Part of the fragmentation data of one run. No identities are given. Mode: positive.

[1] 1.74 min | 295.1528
m/z 137.0542: 5, 136.0512: 100, 120.0550: 5, 119.0228: 22, 91.0246: 16.

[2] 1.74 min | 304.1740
m/z 191.0831: 17, 188.0508: 56, 174.1098: 5, 173.1072: 100, 159.0658: 5, 146.0361: 21, 144.0569: 6, 143.0932: 10, 134.0568: 4, 131.0560: 7, 130.0409: 7, 129.0764: 6, 128.0824: 19, 120.0523: 7, 116.0439: 7, 104.0424: 18, 87.0692: 5, 86.0667: 94, 84.0513: 4, 70.0341: 4.

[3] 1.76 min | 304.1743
m/z 191.0836: 16, 188.0507: 37, 174.1114: 8, 173.1075: 100, 159.0562: 5, 146.0365: 20, 144.0565: 9, 143.0950: 10, 132.0569: 5, 131.0567: 4, 128.0819: 18, 120.0552: 4, 116.0446: 6, 110.0439: 5, 104.0428: 25, 87.0267: 5, 86.0666: 96, 84.0497: 4.

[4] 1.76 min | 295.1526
m/z 137.0539: 7, 136.0515: 100, 119.0230: 18, 91.0250: 15.

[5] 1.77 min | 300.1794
m/z 230.1413: 7, 229.1378: 53, 199.1655: 6, 197.1082: 7, 189.1011: 4, 187.0888: 18, 175.0986: 5, 173.1065: 21, 169.1135: 6, 169.0757: 7, 157.1112: 30, 146.0421: 4, 144.0398: 9, 141.0787: 17, 136.0519: 4, 132.0766: 9, 131.0569: 4, 130.0375: 5, 129.0766: 8, 120.0536: 6, 116.0435: 42, 104.0429: 7, 98.0323: 4, 87.0686: 5, 86.0665: 100, 84.0533: 5, 70.0322: 31.

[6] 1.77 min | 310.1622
m/z 310.1618: 100, 266.1720: 16, 248.1591: 9, 221.1476: 10, 214.1087: 7, 146.0388: 4, 144.0405: 5, 136.0502: 7, 130.0411: 5, 129.0782: 12, 121.0571: 8, 120.0547: 99, 116.0454: 8, 110.0428: 21, 103.0284: 5, 91.0245: 4, 85.0339: 5, 84.0142: 8.

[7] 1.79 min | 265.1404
m/z 166.0639: 15, 121.0571: 6, 120.0548: 100, 103.0256: 6, 72.0489: 44.

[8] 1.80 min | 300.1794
m/z 230.1402: 9, 229.1380: 77, 189.1034: 5, 187.0883: 22, 173.1076: 19, 169.1121: 8, 169.0753: 13, 157.1111: 34, 143.0941: 6, 141.0783: 26, 132.0766: 13, 130.0407: 4, 129.0767: 5, 128.0823: 6, 120.0561: 6, 116.0445: 38, 110.0422: 5, 104.0419: 6, 86.0663: 100, 84.0492: 6, 72.0491: 6, 70.0327: 45.

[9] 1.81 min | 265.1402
m/z 166.0643: 20, 121.0570: 6, 120.0546: 100, 116.0438: 4, 103.0260: 5, 72.0489: 49.

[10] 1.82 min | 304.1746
m/z 191.0808: 7, 188.0527: 7, 174.1112: 8, 173.1073: 100, 173.0729: 4, 143.0944: 11, 128.0809: 19, 120.0533: 8, 116.0440: 6, 104.0425: 13, 87.0250: 5, 86.0665: 80.

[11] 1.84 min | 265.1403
m/z 166.0644: 17, 121.0577: 8, 120.0546: 100, 103.0262: 5, 72.0490: 51.

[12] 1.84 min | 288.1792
m/z 185.1073: 4, 175.0884: 5, 158.1137: 5, 157.1109: 66, 144.0567: 9, 143.0936: 6, 142.0988: 6, 116.0453: 6, 104.0425: 11, 87.0690: 5, 86.0664: 100, 84.0510: 4.

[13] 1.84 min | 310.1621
m/z 310.1624: 100, 266.1718: 5, 219.0959: 2, 197.0855: 3, 161.0695: 4, 144.0424: 10, 136.0522: 4, 129.0757: 6, 121.0565: 5, 120.0543: 60, 116.0428: 3, 110.0435: 6, 105.0436: 3, 103.0270: 4, 86.0661: 5, 84.0499: 6, 84.0133: 3.

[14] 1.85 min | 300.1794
m/z 230.1415: 11, 229.1386: 60, 199.1595: 7, 197.1113: 5, 189.1041: 9, 187.0880: 14, 173.1092: 9, 169.1112: 7, 169.0779: 8, 158.1124: 5, 157.1107: 39, 156.0547: 5, 141.0782: 19, 132.0757: 13, 129.0785: 5, 129.0411: 4, 120.0561: 4, 117.0471: 4, 116.0441: 45, 110.0430: 5, 86.0664: 100, 71.0358: 4, 70.0329: 63.

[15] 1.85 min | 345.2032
m/z 329.1022: 5, 225.1069: 5, 215.1214: 10, 215.0842: 16, 214.1365: 11, 214.1010: 22, 208.0771: 6, 201.1067: 6, 200.1204: 13, 199.1622: 12, 197.1097: 25, 196.1256: 30, 187.1236: 7, 186.1047: 6, 183.0917: 7, 169.1115: 7, 169.0772: 5, 166.0644: 5, 162.0538: 8, 157.1115: 20, 155.0949: 17, 155.0572: 8, 152.0829: 7, 144.0417: 15, 141.0787: 12, 131.0927: 9, 129.0784: 5, 129.0403: 21, 120.0548: 12, 116.0436: 13, 104.0425: 11, 101.0431: 7, 87.0692: 8, 86.0662: 100, 84.0140: 19, 83.0298: 7.

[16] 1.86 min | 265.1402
m/z 166.0645: 23, 121.0577: 12, 120.0545: 100, 116.0444: 4, 103.0256: 7, 86.0666: 5, 72.0490: 62.

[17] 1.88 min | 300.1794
m/z 230.1417: 6, 229.1370: 52, 199.1605: 8, 189.1040: 12, 187.0876: 13, 173.1072: 12, 169.1123: 5, 157.1108: 47, 141.0774: 13, 132.0764: 10, 129.0755: 5, 116.0441: 59, 112.0591: 6, 110.0434: 6, 86.0667: 100, 84.0495: 5, 72.0494: 8, 70.0332: 38.

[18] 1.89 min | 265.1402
m/z 166.0650: 16, 121.0577: 7, 120.0548: 100, 116.0439: 4, 103.0257: 7, 72.0490: 53.

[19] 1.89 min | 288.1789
m/z 157.1114: 62, 143.0950: 6, 104.0423: 14, 87.0697: 7, 86.0665: 100.

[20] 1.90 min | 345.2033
m/z 215.1204: 19, 215.0866: 7, 214.1377: 13, 214.1012: 11, 201.1052: 7, 200.1200: 18, 199.1603: 9, 197.1095: 28, 196.1243: 37, 187.1244: 7, 186.1027: 11, 183.0934: 9, 169.1117: 9, 169.0762: 8, 166.0637: 5, 162.0543: 11, 157.1107: 17, 155.0957: 14, 155.0588: 9, 152.0838: 7, 144.0423: 20, 141.0783: 21, 131.0933: 5, 129.0771: 6, 129.0406: 22, 127.0617: 7, 120.0541: 11, 116.0439: 13, 115.0248: 6, 104.0425: 13, 102.0264: 7, 101.0426: 5, 87.0692: 5, 86.0667: 100, 84.0146: 17, 83.0307: 4.

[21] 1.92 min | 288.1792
m/z 175.0861: 5, 157.1114: 51, 143.0942: 11, 129.0767: 5, 104.0430: 12, 87.0703: 5, 86.0666: 100, 69.0380: 4.

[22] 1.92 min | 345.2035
m/z 329.1034: 6, 224.1219: 6, 215.1217: 10, 215.0850: 10, 214.1373: 12, 214.1012: 10, 201.1041: 9, 200.1193: 14, 199.1621: 10, 197.1095: 32, 196.1253: 36, 187.1235: 10, 186.1034: 10, 183.0937: 8, 169.1121: 9, 166.0656: 6, 162.0548: 13, 157.1113: 23, 157.0373: 6, 155.0964: 13, 155.0594: 5, 152.0841: 5, 144.0418: 22, 141.0782: 15, 129.0769: 6, 129.0401: 21, 127.0610: 8, 120.0546: 14, 116.0438: 13, 104.0432: 10, 102.0269: 9, 101.0437: 6, 87.0700: 7, 86.0668: 100, 84.0140: 19, 83.0309: 7.

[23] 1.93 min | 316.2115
m/z 240.1169: 5, 215.1220: 4, 205.0992: 5, 203.1187: 11, 199.1629: 9, 188.0500: 4, 187.1240: 46, 183.0926: 7, 173.1080: 63, 171.1275: 19, 159.0904: 15, 155.0950: 7, 143.0932: 7, 142.0979: 18, 130.0393: 4, 129.0779: 9, 128.0811: 9, 127.0258: 9, 116.0441: 25, 114.0660: 4, 110.0454: 5, 101.0442: 7, 87.0689: 5, 86.0664: 100, 84.0508: 8, 84.0147: 5, 74.0285: 7, 72.0491: 16, 70.0331: 9.

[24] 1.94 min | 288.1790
m/z 185.1091: 4, 175.0860: 9, 157.1113: 42, 146.0948: 4, 143.0952: 13, 129.0773: 7, 116.0438: 4, 104.0431: 20, 87.0708: 5, 86.0665: 100.

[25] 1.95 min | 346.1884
m/z 215.1212: 19, 215.0865: 10, 214.1346: 5, 214.1012: 6, 201.1055: 12, 200.1201: 9, 199.1617: 16, 197.1103: 18, 196.1257: 18, 187.1243: 9, 186.1025: 8, 183.0930: 7, 170.0980: 5, 169.1113: 5, 169.0765: 7, 166.0634: 5, 162.0536: 30, 157.1111: 37, 157.0365: 4, 155.0956: 7, 155.0586: 7, 146.0930: 4, 144.0415: 38, 141.0785: 15, 131.0931: 5, 129.0403: 14, 127.0605: 5, 120.0541: 13, 116.0435: 13, 115.0240: 4, 104.0435: 6, 102.0277: 12, 101.0434: 5, 87.0697: 6, 86.0667: 100, 84.0142: 18.

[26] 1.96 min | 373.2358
m/z 261.1326: 6, 258.1298: 6, 238.1016: 5, 226.0928: 5, 215.1218: 10, 201.1054: 13, 199.1621: 8, 197.1463: 6, 197.1109: 5, 187.1240: 10, 187.0876: 5, 185.1462: 17, 184.0509: 5, 179.0548: 7, 178.0512: 7, 173.1072: 7, 169.1116: 5, 166.0639: 5, 162.0712: 7, 162.0545: 6, 161.0697: 65, 157.1114: 12, 145.0438: 8, 144.0419: 100, 143.0935: 6, 134.0585: 7, 132.0769: 5, 129.0774: 33, 116.0443: 19, 102.0276: 8, 87.0702: 5, 86.0668: 60, 84.0507: 15, 84.0138: 14, 72.0487: 6, 70.0335: 7.

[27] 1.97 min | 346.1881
m/z 215.1216: 15, 214.0995: 5, 201.1057: 5, 200.1203: 6, 199.1623: 8, 197.1106: 11, 196.1240: 6, 186.1046: 6, 183.0931: 4, 169.0754: 5, 166.0638: 5, 162.0543: 30, 157.1110: 40, 155.0956: 6, 155.0582: 5, 144.0415: 34, 141.0781: 13, 129.0406: 9, 120.0546: 12, 116.0441: 7, 102.0269: 12, 86.0666: 100, 84.0144: 18.

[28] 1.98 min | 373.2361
m/z 258.1318: 6, 238.1018: 7, 226.0886: 4, 215.1185: 6, 201.1043: 7, 199.1622: 7, 197.1462: 7, 197.1101: 5, 195.0219: 4, 187.1247: 11, 186.1488: 4, 185.1441: 20, 185.1086: 6, 184.0504: 5, 179.0549: 5, 178.0512: 7, 166.0655: 6, 161.0699: 61, 157.1112: 13, 148.0381: 5, 145.0445: 6, 144.0420: 100, 129.0770: 24, 116.0439: 13, 87.0693: 4, 86.0665: 47, 84.0505: 9, 84.0148: 12, 72.0498: 6, 70.0333: 5.

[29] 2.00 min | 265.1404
m/z 166.0643: 15, 121.0578: 7, 120.0547: 100, 103.0255: 7, 72.0490: 56.

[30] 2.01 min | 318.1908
m/z 217.1378: 7, 215.1189: 6, 205.0999: 12, 199.1608: 6, 188.1272: 13, 187.1244: 100, 183.0923: 16, 174.1089: 4, 173.1077: 65, 173.0710: 9, 171.1289: 22, 169.1140: 6, 159.0906: 26, 155.0928: 5, 155.0241: 5, 146.0942: 7, 145.0746: 4, 143.0953: 12, 142.0989: 25, 136.0503: 4, 129.0782: 5, 128.0823: 10, 127.0249: 10, 120.0539: 9, 116.0449: 10, 114.0652: 7, 104.0417: 7, 101.0426: 13, 87.0696: 6, 87.0253: 7, 86.0666: 99, 74.0278: 12, 72.0490: 28, 70.0344: 7.

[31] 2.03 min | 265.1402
m/z 166.0645: 21, 121.0579: 8, 120.0547: 100, 103.0263: 5, 72.0490: 55.

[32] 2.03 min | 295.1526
m/z 137.0544: 7, 136.0512: 100, 119.0229: 20, 91.0249: 15.

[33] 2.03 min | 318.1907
m/z 240.1171: 6, 217.1371: 5, 205.0993: 16, 199.1618: 7, 199.1243: 4, 188.1267: 4, 187.1244: 89, 184.0957: 4, 183.0935: 13, 174.1110: 7, 173.1080: 79, 172.1308: 5, 171.1281: 29, 169.1109: 5, 166.0650: 8, 159.0901: 19, 155.0960: 6, 155.0215: 7, 152.0842: 5, 147.0527: 4, 146.0951: 14, 143.0959: 8, 142.0984: 32, 129.0788: 5, 128.0827: 12, 127.0254: 12, 120.0545: 8, 116.0443: 18, 114.0646: 5, 104.0432: 13, 101.0424: 9, 86.0668: 100, 74.0290: 12, 72.0494: 21, 69.0383: 5.

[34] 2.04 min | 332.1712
m/z 229.1390: 8, 217.1000: 21, 202.1069: 7, 201.1043: 100, 200.1175: 6, 187.1243: 24, 184.0768: 8, 183.0924: 13, 173.1077: 15, 162.0542: 21, 159.0671: 5, 156.0795: 44, 155.0957: 5, 145.0466: 5, 144.0984: 5, 144.0416: 46, 143.0944: 78, 142.0984: 7, 142.0625: 4, 141.0777: 32, 129.0769: 8, 121.0586: 6, 120.0545: 18, 116.0432: 10, 110.0439: 4, 104.0415: 6, 102.0271: 14, 101.0426: 7, 96.0532: 6, 88.0100: 11, 87.0693: 6, 86.0667: 90, 84.0501: 6, 84.0145: 16, 75.0234: 4, 70.0342: 10.

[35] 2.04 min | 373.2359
m/z 274.1641: 6, 261.1335: 5, 258.1294: 6, 201.1053: 6, 199.1611: 16, 197.1457: 8, 187.1249: 20, 185.1455: 20, 185.1092: 6, 183.1302: 5, 183.0933: 5, 178.0531: 5, 173.1062: 5, 169.1123: 8, 162.0702: 6, 162.0559: 7, 161.0695: 58, 157.1106: 14, 148.0381: 5, 147.0542: 10, 145.0449: 8, 144.0415: 100, 143.0952: 7, 142.0982: 5, 136.0498: 5, 130.0241: 7, 129.0770: 55, 127.0617: 5, 116.0446: 12, 110.0446: 6, 102.0277: 7, 101.0433: 5, 86.0663: 79, 84.0505: 27, 84.0137: 23, 72.0490: 12.

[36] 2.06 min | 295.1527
m/z 137.0546: 7, 136.0513: 100, 119.0232: 19, 91.0251: 14.

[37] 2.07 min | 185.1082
m/z 183.0742: 4, 172.0704: 5, 169.0455: 5, 152.1197: 8, 129.0785: 18, 113.9382: 5, 99.0150: 6, 97.9402: 8, 91.0260: 8, 86.0665: 26, 84.9296: 5, 84.0504: 100, 80.0184: 4.

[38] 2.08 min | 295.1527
m/z 137.0544: 7, 136.0511: 100, 119.0228: 20, 91.0247: 14.

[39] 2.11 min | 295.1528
m/z 137.0546: 8, 136.0513: 100, 119.0230: 22, 91.0251: 14.

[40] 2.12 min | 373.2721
m/z 373.2714: 9, 258.1289: 5, 245.1691: 6, 242.1709: 5, 228.1533: 4, 224.1592: 7, 210.1416: 5, 200.1572: 6, 199.1613: 10, 197.1460: 14, 187.1238: 13, 185.1441: 5, 183.1288: 15, 161.0699: 16, 152.1202: 4, 148.0370: 5, 147.0533: 4, 146.0942: 7, 144.0417: 22, 138.1035: 5, 130.0799: 9, 129.0772: 100, 116.0447: 4, 101.0795: 7, 86.0663: 33, 84.0506: 47.

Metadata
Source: Tricholoma portentosum
Acquired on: impact HD
Setting: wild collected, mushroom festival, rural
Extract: methanol
Material: mushroom fruiting body tissue
Dataset: Mount Pisgah Mushrooms 2019 Samples
Repository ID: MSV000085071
